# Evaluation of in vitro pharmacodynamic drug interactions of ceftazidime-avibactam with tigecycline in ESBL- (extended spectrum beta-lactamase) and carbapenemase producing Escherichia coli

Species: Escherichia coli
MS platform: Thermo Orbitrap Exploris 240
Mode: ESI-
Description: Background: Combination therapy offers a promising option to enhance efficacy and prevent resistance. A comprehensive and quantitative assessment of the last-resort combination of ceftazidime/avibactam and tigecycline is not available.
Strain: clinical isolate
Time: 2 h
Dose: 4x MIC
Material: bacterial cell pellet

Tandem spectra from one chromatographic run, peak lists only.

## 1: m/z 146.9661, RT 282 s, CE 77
45.994:5 61.988:100 87.885:2 94.963:3 94.976:2

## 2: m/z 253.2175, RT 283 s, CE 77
209.155:4 253.218:100

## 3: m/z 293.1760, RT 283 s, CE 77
71.014:6 96.960:4 177.093:2 192.117:7 193.161:2 218.095:2 220.147:54 221.155:100 229.881:2 236.106:58 274.882:3 293.179:4

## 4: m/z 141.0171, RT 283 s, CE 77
59.014:100 92.089:1

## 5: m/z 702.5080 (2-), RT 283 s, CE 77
196.038:3 253.217:7 255.233:35 267.233:100 267.271:2 281.249:4 291.134:1 373.358:1 452.277:4 672.554:2 702.516:2 755.526:1

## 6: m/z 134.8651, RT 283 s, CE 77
99.926:9 119.870:2 134.866:100

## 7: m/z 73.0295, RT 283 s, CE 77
72.913:2 73.030:100

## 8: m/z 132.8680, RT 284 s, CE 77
43.435:2 55.504:2 63.199:2 63.711:2 73.259:2 76.771:2 132.868:100

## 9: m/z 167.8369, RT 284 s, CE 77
91.033:11 106.088:9 132.868:100 167.836:23

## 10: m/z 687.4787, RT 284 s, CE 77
78.959:29 123.958:11 152.996:19 216.750:11 253.218:100 254.221:28 255.233:63 281.248:43

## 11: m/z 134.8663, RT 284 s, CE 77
75.100:2 99.926:7 134.866:100

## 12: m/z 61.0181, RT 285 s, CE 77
61.018:100
